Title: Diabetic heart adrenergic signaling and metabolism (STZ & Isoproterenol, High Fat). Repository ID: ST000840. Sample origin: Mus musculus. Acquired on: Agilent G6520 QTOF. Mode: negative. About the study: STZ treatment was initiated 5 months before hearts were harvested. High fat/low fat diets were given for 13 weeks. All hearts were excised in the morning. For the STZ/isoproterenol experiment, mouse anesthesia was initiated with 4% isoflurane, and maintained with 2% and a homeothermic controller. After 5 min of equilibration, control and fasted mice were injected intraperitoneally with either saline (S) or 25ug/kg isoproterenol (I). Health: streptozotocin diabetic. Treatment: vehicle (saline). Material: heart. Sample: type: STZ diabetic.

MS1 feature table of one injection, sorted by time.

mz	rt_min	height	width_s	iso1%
594.493	4.61	1.0e3	35	55
269.118	4.63	3.7e3	25	-
299.246	4.63	3.6e3	22	-
299.192	4.63	2.9e3	16	28
89.033	4.63	2.8e3	4	-
355.240	4.63	1.2e3	10	-
796.500	4.63	8.8e2	9	-
283.020	4.64	1.9e3	41	-
943.582	4.64	1.3e3	39	-
343.058	4.64	1.0e3	14	-
157.116	4.64	8.5e2	34	-
190.011	4.66	3.6e3	68	-
409.292	4.66	1.2e3	19	-
505.241	4.66	8.1e2	12	-
168.014	4.68	1.3e3	36	-
221.147	4.69	3.7e3	17	-
796.507	4.69	1.1e3	28	-
868.524	4.69	1.1e3	10	-
172.954	4.69	8.4e2	36	-
157.010	4.69	8.0e2	8	-
436.152	4.71	2.8e3	52	-
265.171	4.71	2.6e3	20	28
344.123	4.71	8.3e2	20	-
365.221	4.73	1.5e3	45	-
331.252	4.74	3.7e3	36	-
937.602	4.74	1.1e3	21	-
479.159	4.74	1.1e3	44	46
134.891	4.76	1.1e3	11	-
442.129	4.76	1.0e3	37	-
944.588	4.76	9.0e2	27	-
313.227	4.76	8.2e2	25	-
304.046	4.78	8.8e2	9	-
794.534	4.78	8.4e2	19	-
819.516	4.79	1.5e3	26	-
203.987	4.79	1.3e3	34	-
849.496	4.79	1.1e3	11	-
300.081	4.79	9.7e2	20	-
913.608	4.79	9.0e2	49	-
834.494	4.79	8.3e2	44	53
288.073	4.81	2.7e3	26	-
407.277	4.81	1.6e3	15	41
485.264	4.81	1.6e3	16	-
133.010	4.81	9.9e2	27	-
913.602	4.81	9.8e2	29	-
452.121	4.84	9.7e2	43	-
147.039	4.86	4.0e3	25	-
126.013	4.86	1.0e3	7	-
317.111	4.86	8.9e2	20	-
359.116	4.86	8.1e2	8	-
1033.962	4.88	1.4e3	13	-
134.889	4.88	1.2e3	22	-
198.150	4.88	1.0e3	18	-
480.294	4.88	8.3e2	29	-
795.513	4.88	8.1e2	9	-
153.014	4.89	3.4e3	7	-
817.515	4.89	3.3e3	47	-
818.513	4.89	3.1e3	47	-
912.601	4.89	2.9e3	48	-
341.065	4.89	2.4e3	9	-
170.005	4.89	1.3e3	60	-
112.981	4.89	1.2e3	16	-
960.588	4.89	8.8e2	12	-
92.924	4.89	8.3e2	51	-
89.039	4.91	2.7e3	59	-
898.482	4.91	8.6e2	9	-
772.501	4.93	2.5e3	31	-
474.180	4.93	9.8e2	20	-
245.970	4.93	8.5e2	23	-
570.449	4.94	3.4e3	47	44
195.131	4.94	2.2e3	19	-
287.149	4.94	1.0e3	8	-
793.532	4.96	3.0e3	65	-
204.077	4.96	2.2e3	24	-
195.132	4.96	2.1e3	14	-
318.052	4.96	1.9e3	31	-
126.015	4.96	1.2e3	24	-
301.078	4.96	9.1e2	6	-
284.106	4.97	4.7e3	65	-
773.510	4.97	2.4e3	30	-
320.047	4.97	8.0e2	9	-
353.331	4.99	3.1e3	32	-
534.473	4.99	1.9e3	55	-
849.503	4.99	9.0e2	10	-
300.078	4.99	8.9e2	14	-
264.049	5.01	1.4e3	33	-
343.059	5.01	9.8e2	15	-
359.126	5.01	8.0e2	13	-
241.084	5.02	1.7e3	40	-
274.102	5.02	9.4e2	17	-
807.969	5.04	1.4e3	108	-
535.477	5.04	9.3e2	43	-
378.079	5.06	1.9e3	90	-
635.191	5.06	1.1e3	45	-
185.147	5.07	2.6e3	13	-
236.097	5.07	2.3e3	16	-
98.003	5.07	1.8e3	39	-
848.519	5.07	1.1e3	7	-
221.066	5.07	8.9e2	20	-
169.000	5.09	2.7e3	38	-
97.024	5.09	1.6e3	67	-
221.061	5.09	8.9e2	9	-
719.449	5.09	8.5e2	12	47
237.141	5.11	3.7e3	19	17
413.141	5.11	1.0e3	32	-
641.533	5.11	8.7e2	35	-
452.128	5.11	8.4e2	12	-
841.943	5.12	1.6e3	72	38
642.536	5.12	1.2e3	80	-
381.117	5.12	1.0e3	7	-
288.070	5.12	8.7e2	5	-
337.227	5.14	8.7e2	15	-
341.066	5.16	2.3e3	29	-
361.226	5.16	2.1e3	29	-
220.138	5.16	1.4e3	18	-
127.009	5.16	1.0e3	33	-
917.648	5.16	8.9e2	40	57
271.093	5.16	8.0e2	6	-
145.995	5.17	2.4e3	54	-
271.218	5.17	2.3e3	22	27
1051.038	5.17	1.9e3	67	-
311.213	5.19	4.2e3	31	30
993.557	5.19	1.7e3	44	-
287.152	5.19	1.1e3	20	-
501.282	5.19	1.1e3	11	37
301.083	5.21	1.1e3	31	-
1088.646	5.21	1.1e3	29	-
473.168	5.22	1.8e3	57	-
898.469	5.22	1.6e3	49	70
822.550	5.24	1.3e3	24	-
995.561	5.24	1.0e3	51	55
474.176	5.24	9.8e2	46	-
113.049	5.24	9.6e2	20	-
150.035	5.26	1.6e3	36	-
189.016	5.26	8.6e2	29	-
850.535	5.27	1.1e3	12	-
817.611	5.27	8.6e2	12	-
307.254	5.29	1.3e3	15	-
149.040	5.29	1.2e3	36	-
269.226	5.31	2.0e3	12	-
455.110	5.31	1.1e3	32	-
994.560	5.31	1.1e3	47	-
270.070	5.32	8.2e2	6	-
817.622	5.34	1.0e3	9	-
881.501	5.34	9.9e2	9	-
209.111	5.36	1.3e3	14	-
518.131	5.36	1.1e3	21	-
343.100	5.36	9.4e2	7	-
393.360	5.36	8.5e2	30	-
183.132	5.37	1.4e3	24	-
496.149	5.39	2.3e3	23	35
900.470	5.39	1.4e3	44	-
442.126	5.39	9.7e2	17	-
832.606	5.41	1.5e3	39	62
269.232	5.42	1.7e3	9	-
436.145	5.42	1.7e3	19	-
169.117	5.42	1.3e3	24	-
962.621	5.42	9.1e2	64	-
115.056	5.42	8.5e2	29	-
750.512	5.42	8.1e2	19	-
185.112	5.44	2.9e3	16	-
212.061	5.44	1.5e3	73	-
341.070	5.44	1.4e3	24	-
221.062	5.44	1.3e3	15	-
938.609	5.46	1.8e3	46	27
501.230	5.46	1.8e3	23	-
145.998	5.46	1.5e3	10	-
304.043	5.47	3.0e3	40	-
217.020	5.47	1.2e3	10	-
407.144	5.47	1.2e3	19	-
751.441	5.47	1.1e3	15	-
499.270	5.47	9.5e2	21	51
847.612	5.47	8.9e2	14	-
1132.594	5.47	8.8e2	28	-
1112.959	5.49	1.1e3	354	-
478.070	5.51	1.5e3	43	-
573.130	5.51	1.4e3	5	-
442.121	5.51	9.5e2	28	-
604.550	5.51	9.0e2	36	-
368.348	5.52	9.9e2	14	-
211.994	5.54	3.0e3	11	-
130.159	5.54	9.9e2	18	-
710.168	5.54	8.5e2	25	-
600.220	5.56	1.0e3	52	54
638.235	5.56	8.8e2	32	-
436.087	5.57	2.5e3	37	-
368.350	5.57	1.7e3	34	-
1131.568	5.57	1.1e3	41	90
328.025	5.57	8.8e2	23	-
711.920	5.57	8.2e2	86	-
108.016	5.59	4.1e3	39	-
543.125	5.59	2.4e3	30	-
609.173	5.59	1.9e3	43	-
959.950	5.59	1.3e3	169	-
241.202	5.59	1.2e3	15	-
479.161	5.59	9.2e2	32	-
211.126	5.60	3.3e3	21	-
421.116	5.60	2.9e3	34	23
269.237	5.60	1.6e3	10	-
581.215	5.62	1.6e3	29	-
1130.567	5.64	1.8e3	40	-
